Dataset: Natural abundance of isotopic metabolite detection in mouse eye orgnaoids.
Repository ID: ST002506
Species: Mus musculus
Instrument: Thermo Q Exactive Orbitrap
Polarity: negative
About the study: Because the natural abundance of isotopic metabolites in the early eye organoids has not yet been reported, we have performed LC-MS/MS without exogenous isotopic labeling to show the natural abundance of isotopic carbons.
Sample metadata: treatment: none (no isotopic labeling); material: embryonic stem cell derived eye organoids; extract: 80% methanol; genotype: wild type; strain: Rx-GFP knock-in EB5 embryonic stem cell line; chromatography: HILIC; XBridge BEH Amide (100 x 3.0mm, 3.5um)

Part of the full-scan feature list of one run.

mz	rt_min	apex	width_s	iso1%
130.051	3.24	1.6e5	63	-
223.170	3.24	1.6e5	8	-
247.120	3.24	1.5e5	51	-
193.087	3.24	1.5e5	22	-
319.249	3.24	1.3e5	8	-
150.087	3.24	1.1e5	38	-
241.145	3.24	9.7e4	26	-
63.962	3.24	9.5e4	7	-
116.928	3.24	6.7e4	27	-
130.047	3.24	5.0e4	62	-
165.041	3.27	1.0e6	10	-
138.020	3.27	8.5e5	10	-
367.065	3.27	5.0e5	7	15
73.030	3.27	4.5e5	92	-
276.799	3.27	3.8e5	13	-
387.182	3.27	3.0e5	8	-
149.061	3.27	2.7e5	12	-
99.046	3.27	2.4e5	35	-
183.139	3.27	2.0e5	27	-
165.032	3.27	1.5e5	60	-
203.150	3.27	1.3e5	55	-
197.118	3.27	1.1e5	17	-
207.012	3.27	1.1e5	8	-
451.273	3.27	1.1e5	7	-
287.150	3.27	1.0e5	8	-
126.943	3.27	9.8e4	17	-
283.229	3.27	9.4e4	17	-
292.773	3.27	8.9e4	17	-
223.097	3.27	8.9e4	10	-
225.113	3.27	8.5e4	17	-
167.038	3.27	7.5e4	8	-
285.207	3.27	7.0e4	7	-
281.174	3.27	6.6e4	15	-
331.176	3.27	5.8e4	22	-
301.129	3.27	5.7e4	15	-
169.087	3.30	3.5e5	18	-
89.048	3.30	2.5e5	7	-
225.062	3.30	2.2e5	8	-
225.150	3.30	1.6e5	26	-
241.039	3.30	1.0e5	7	-
112.860	3.30	1.0e5	15	-
358.206	3.30	1.0e5	7	-
125.097	3.30	9.5e4	15	-
168.030	3.30	8.2e4	12	-
275.223	3.30	7.7e4	12	-
243.160	3.30	4.9e4	20	-
299.259	3.33	9.0e5	10	17
362.172	3.33	5.5e5	8	-
461.182	3.33	5.5e5	7	21
249.149	3.33	5.0e5	8	-
185.028	3.33	2.7e5	13	-
211.097	3.33	2.5e5	12	-
255.197	3.33	2.1e5	13	-
181.087	3.33	1.5e5	12	-
669.461	3.33	1.2e5	7	-
130.092	3.33	1.1e5	30	-
229.181	3.33	7.8e4	10	-
177.056	3.33	7.5e4	7	-
299.003	3.33	5.1e4	22	-
154.991	3.35	4.2e5	10	-
151.040	3.35	2.7e5	27	-
113.036	3.35	2.2e5	91	-
295.228	3.35	1.4e5	15	-
170.001	3.35	1.3e5	8	-
134.025	3.35	9.9e4	12	-
172.958	3.35	9.6e4	55	-
116.063	3.35	9.1e4	60	-
104.035	3.35	9.0e4	32	-
167.071	3.35	8.0e4	27	-
217.181	3.35	7.9e4	10	-
141.056	3.35	7.5e4	20	-
257.212	3.35	6.3e4	20	-
213.113	3.35	4.9e4	18	-
417.156	3.38	4.4e5	15	25
477.177	3.38	3.3e5	15	28
251.129	3.38	1.6e5	12	-
151.076	3.38	1.6e5	12	-
158.989	3.38	1.1e5	45	-
112.994	3.38	7.5e4	20	-
277.202	3.38	7.4e4	13	-
113.024	3.38	6.4e4	79	-
285.243	3.38	5.9e4	7	-
157.006	3.38	5.3e4	8	-
114.065	3.38	5.2e4	17	-
137.061	3.38	5.1e4	22	-
207.139	3.41	3.2e5	10	-
146.025	3.41	2.2e5	15	-
92.929	3.41	2.0e5	20	-
227.129	3.41	1.5e5	23	-
383.133	3.41	1.3e5	10	-
94.926	3.41	1.1e5	32	-
397.052	3.41	9.5e4	10	-
139.007	3.41	8.3e4	10	-
209.082	3.41	6.1e4	12	-
323.150	3.41	5.7e4	10	-
271.228	3.44	5.8e5	13	17
255.088	3.44	1.8e5	7	-
137.024	3.44	1.6e5	20	-
300.218	3.44	1.6e5	7	-
185.082	3.44	1.5e5	15	-
146.061	3.44	8.7e4	8	-
303.145	3.44	7.9e4	15	-
197.082	3.44	6.3e4	22	-
139.076	3.44	6.2e4	20	-
257.176	3.44	5.3e4	8	-
88.005	3.44	5.2e4	18	-
131.084	3.44	5.1e4	33	-
293.176	3.47	2.5e5	10	-
241.181	3.47	1.3e5	12	-
113.061	3.47	1.2e5	28	-
136.040	3.47	1.2e5	15	-
126.944	3.47	7.4e4	22	-
180.088	3.47	5.7e4	32	-
311.223	3.47	5.3e4	20	-
497.167	3.49	2.7e5	8	24
150.002	3.49	1.5e5	13	-
108.046	3.49	1.2e5	12	-
222.113	3.49	1.0e5	10	-
89.033	3.49	7.4e4	8	-
289.166	3.49	7.3e4	17	-
249.077	3.49	6.3e4	10	-
180.920	3.49	5.5e4	7	-
132.057	3.49	5.0e4	15	-
337.238	3.52	3.8e5	8	18
89.002	3.52	2.9e5	23	-
113.055	3.52	2.4e5	92	-
94.981	3.52	2.3e5	25	-
174.056	3.52	2.1e5	10	-
112.040	3.52	1.1e5	94	-
127.040	3.52	8.9e4	27	-
126.953	3.52	7.7e4	22	-
116.076	3.52	5.7e4	25	-
94.039	3.52	5.0e4	22	-
258.153	3.55	2.4e5	8	23
449.151	3.55	2.2e5	8	18
235.155	3.55	1.0e5	8	-
175.134	3.55	8.0e4	8	-
137.036	3.55	7.9e4	15	-
92.026	3.55	5.2e4	25	-
171.056	3.55	5.0e4	10	-
106.041	3.58	6.1e5	7	-
316.739	3.58	3.4e5	20	-
167.061	3.58	2.8e5	10	-
215.129	3.58	2.6e5	15	-
126.901	3.58	2.2e5	22	-
99.007	3.58	1.9e5	38	-
169.123	3.58	1.8e5	25	-
123.045	3.58	1.7e5	10	-
126.901	3.58	1.7e5	10	-
506.289	3.58	1.7e5	8	-
318.737	3.58	1.6e5	20	-
122.022	3.58	1.3e5	40	-
227.165	3.58	1.1e5	13	-
528.273	3.58	9.8e4	12	-
181.077	3.58	8.6e4	7	-
283.191	3.58	7.0e4	20	-
180.103	3.58	7.0e4	12	-
261.134	3.58	6.5e4	20	-
89.028	3.60	4.3e5	18	-
273.049	3.60	3.8e5	7	-
526.257	3.60	8.6e4	7	-
302.035	3.60	7.7e4	7	-
157.080	3.60	5.1e4	22	-
244.137	3.63	6.8e5	8	19
213.150	3.63	3.8e5	10	-
61.020	3.63	2.8e5	10	-
143.071	3.63	1.8e5	10	-
89.016	3.63	8.2e4	25	-
177.092	3.66	2.4e5	8	-
163.040	3.66	2.1e5	8	-
239.032	3.66	1.8e5	8	-
213.026	3.66	1.5e5	10	-
189.113	3.66	1.3e5	10	-
315.254	3.66	1.2e5	8	-
327.145	3.66	1.2e5	8	-
130.082	3.66	9.1e4	22	-
267.124	3.66	7.4e4	8	-
91.056	3.66	6.6e4	8	-
211.010	3.69	8.7e5	7	-
129.061	3.69	8.3e5	5	-
209.155	3.69	7.6e5	7	-
129.060	3.69	6.3e5	5	-
202.967	3.69	5.5e5	7	-
173.118	3.69	3.6e5	7	-
204.964	3.69	3.2e5	7	-
129.062	3.69	2.6e5	5	-
199.134	3.69	2.6e5	7	-
187.134	3.69	2.0e5	12	-
141.092	3.69	1.9e5	7	-
89.003	3.69	1.8e5	7	-
215.165	3.69	1.6e5	10	-
188.035	3.69	1.5e5	7	-
270.954	3.69	1.5e5	5	-
241.144	3.69	1.5e5	7	-
127.076	3.69	1.4e5	8	-
818.595	3.69	1.2e5	8	-
816.580	3.69	1.2e5	10	-
110.976	3.69	1.2e5	7	-
149.024	3.69	1.1e5	7	-
257.139	3.69	1.1e5	8	-
112.954	3.69	9.5e4	7	-
190.015	3.69	9.4e4	7	-
201.150	3.69	8.7e4	17	-
152.072	3.69	8.4e4	8	-
153.092	3.69	8.2e4	8	-
842.599	3.69	7.5e4	5	-
111.045	3.69	6.9e4	27	-
199.061	3.69	6.6e4	20	-
138.056	3.69	6.3e4	75	-
154.990	3.71	8.9e5	5	-
154.015	3.71	8.3e5	7	-
145.041	3.71	7.8e5	7	-
128.072	3.71	5.8e5	7	-
171.103	3.71	4.5e5	7	-
165.056	3.71	4.4e5	7	-
158.977	3.71	3.7e5	5	-
790.566	3.71	3.3e5	7	39
201.113	3.71	2.9e5	5	-
159.103	3.71	2.8e5	5	-
185.118	3.71	2.8e5	7	-
149.061	3.71	2.7e5	5	-
228.160	3.71	2.6e5	5	-
211.059	3.71	2.5e5	7	-
270.207	3.71	2.5e5	5	-
190.051	3.71	2.2e5	7	-
393.196	3.71	2.0e5	7	-
243.123	3.71	1.9e5	7	-
160.974	3.71	1.9e5	7	-
120.045	3.71	1.8e5	5	-
163.076	3.71	1.5e5	8	-
762.537	3.71	1.5e5	5	-
156.103	3.71	1.5e5	5	-
150.056	3.71	1.4e5	17	-
271.067	3.71	1.4e5	5	-
187.051	3.71	1.3e5	5	-
156.963	3.71	1.2e5	39	-
788.550	3.71	1.1e5	7	-
183.066	3.71	1.1e5	5	-
99.010	3.71	9.7e4	12	-
126.936	3.71	9.4e4	7	-
173.082	3.71	9.4e4	8	-
118.030	3.71	9.0e4	10	-
171.066	3.71	5.6e4	12	-
174.986	3.77	9.5e4	32	-
89.022	3.86	3.1e5	10	-
188.905	3.89	5.0e5	9	-
74.025	3.89	2.9e5	7	-
89.015	3.89	1.5e5	12	-
89.033	3.89	7.7e4	9	-
380.714	3.89	6.2e4	9	-
199.061	3.89	5.4e4	9	-
63.992	3.89	5.3e4	64	-
318.737	3.92	8.6e4	9	-
466.157	3.92	7.8e4	9	-
327.969	3.92	6.0e4	20	-
74.025	3.94	2.8e5	9	-
89.002	3.94	2.0e5	15	-
89.022	3.97	4.3e5	14	-
130.051	3.97	8.1e4	12	-
92.026	4.03	7.5e4	12	-
116.050	4.06	5.9e4	24	-
91.051	4.09	9.9e5	15	-
74.025	4.09	3.7e5	8	-
143.991	4.09	1.3e5	17	-
116.063	4.09	9.6e4	8	-
122.022	4.09	6.5e4	52	-
126.996	4.09	5.1e4	52	-
130.082	4.11	9.2e4	20	-
92.032	4.11	7.7e4	29	-
145.049	4.11	6.2e4	29	-
145.087	4.11	5.6e4	104	-
165.019	4.11	5.4e4	41	-
103.023	4.11	4.9e4	42	-
89.003	4.14	3.3e5	12	-
368.995	4.14	9.8e4	22	-
89.015	4.14	9.1e4	8	-
69.009	4.14	7.7e4	92	-
142.087	4.14	5.0e4	29	-
146.966	4.17	9.4e5	42	-
68.014	4.17	3.4e5	49	-
102.057	4.17	2.4e5	100	-
89.044	4.17	1.3e5	30	-
77.016	4.17	9.2e4	100	-
162.940	4.17	7.0e4	29	-
96.971	4.17	6.2e4	37	-
116.046	4.17	5.8e4	90	-
204.000	4.17	5.2e4	39	-
76.032	4.17	4.9e4	55	-
61.019	4.20	1.0e6	5	-
89.022	4.20	6.5e5	22	-
164.072	4.20	1.6e5	102	-
88.937	4.20	1.5e5	19	-
122.036	4.20	9.9e4	15	-
130.082	4.20	9.7e4	72	-
110.036	4.20	8.6e4	47	-
110.025	4.20	8.6e4	102	-
92.032	4.20	8.5e4	47	-
130.041	4.20	7.2e4	19	-
107.025	4.20	6.8e4	25	-
104.031	4.20	6.7e4	19	-
96.029	4.20	5.8e4	34	-
87.009	4.23	6.7e5	41	-
103.041	4.23	2.7e5	100	-
104.035	4.23	1.3e5	70	-
89.022	4.25	9.3e5	32	-
90.019	4.25	3.0e5	93	-
97.042	4.25	2.1e5	14	-
89.015	4.25	1.3e5	12	-
92.026	4.25	1.3e5	29	-
89.034	4.25	1.2e5	20	-
116.068	4.25	6.5e4	15	-
102.020	4.25	5.6e4	25	-
92.059	4.25	4.9e4	50	-
83.025	4.28	7.2e5	17	-
110.958	4.28	3.1e5	57	-
89.047	4.28	3.1e5	20	-
98.026	4.28	2.4e5	78	-
75.009	4.28	1.6e5	62	-
136.051	4.28	1.5e5	22	-
134.036	4.28	7.1e4	25	-
163.062	4.28	6.4e4	10	-
112.054	4.28	6.2e4	24	-
166.062	4.28	5.1e4	49	-
145.051	4.28	4.9e4	24	-
146.983	4.34	7.8e4	9	-
304.079	4.37	1.9e5	39	-
89.028	4.39	5.0e5	12	-
89.002	4.39	3.1e5	12	-
165.032	4.39	9.5e4	100	-
285.182	4.39	6.5e4	95	-
115.059	4.42	2.0e5	100	-
130.051	4.42	1.4e5	27	-
118.030	4.42	7.0e4	100	-
91.051	4.45	9.4e5	25	-
121.041	4.45	3.0e5	69	-
113.036	4.45	2.2e5	99	-
165.894	4.45	8.2e4	32	-
99.046	4.45	6.7e4	90	-
88.936	4.48	1.7e5	22	-
115.004	4.48	1.4e5	59	-
140.919	4.48	1.2e5	37	-
116.063	4.48	8.2e4	20	-
66.018	4.48	6.4e4	90	-
91.032	4.51	3.4e5	13	-
76.040	4.51	2.1e5	102	-
119.947	4.51	1.1e5	62	-
71.014	4.54	2.7e5	102	-
130.092	4.54	1.1e5	102	-
116.076	4.54	6.3e4	69	-
107.046	4.56	8.0e4	32	-
87.009	4.59	8.6e5	8	-
116.063	4.59	8.0e4	13	-
163.896	4.59	7.2e4	39	-
241.217	4.59	6.9e4	61	-
94.039	4.59	6.0e4	99	-
142.917	4.62	1.1e5	35	-
116.067	4.62	5.7e4	13	-
74.025	4.65	4.4e5	22	-
125.036	4.65	4.0e5	80	-
222.765	4.65	7.7e4	25	-
157.994	4.65	6.2e4	12	-
224.763	4.65	5.7e4	53	-
89.002	4.68	3.3e5	25	-
117.056	4.68	3.0e5	122	-
130.051	4.68	1.3e5	17	-
88.937	4.68	1.3e5	10	-
134.895	4.68	1.2e5	30	-
82.030	4.68	1.2e5	33	-
89.047	4.73	2.9e5	17	-
92.026	4.73	1.2e5	12	-
301.104	4.76	2.5e5	66	-
323.007	4.76	1.9e5	65	-
211.059	4.76	6.5e4	67	-
92.038	4.76	5.8e4	28	-
115.076	4.79	6.0e5	87	-
155.002	4.79	6.0e5	88	-
168.125	4.79	5.5e4	10	-
89.113	4.81	2.2e5	35	-
168.058	4.81	1.6e5	17	-
88.937	4.81	1.5e5	12	-
143.035	4.81	5.6e4	62	-
136.040	4.84	2.0e5	72	-
116.063	4.84	7.2e4	20	-
90.048	4.87	8.0e4	17	-
116.928	4.87	5.9e4	51	-
116.972	4.90	4.9e5	58	-
92.929	4.90	3.9e5	8	-
94.926	4.90	2.5e5	10	-
146.983	4.90	8.0e4	8	-
116.067	4.90	6.1e4	38	-
134.943	4.90	5.4e4	75	-
168.058	4.92	2.9e5	17	-
185.076	4.92	1.6e5	90	-
132.946	4.92	1.4e5	56	-
118.969	4.92	1.3e5	45	-
108.902	4.92	8.9e4	10	-
89.015	4.92	8.1e4	18	-
110.899	4.92	6.0e4	45	-
144.967	4.92	5.4e4	30	-
321.009	4.95	2.1e5	65	-
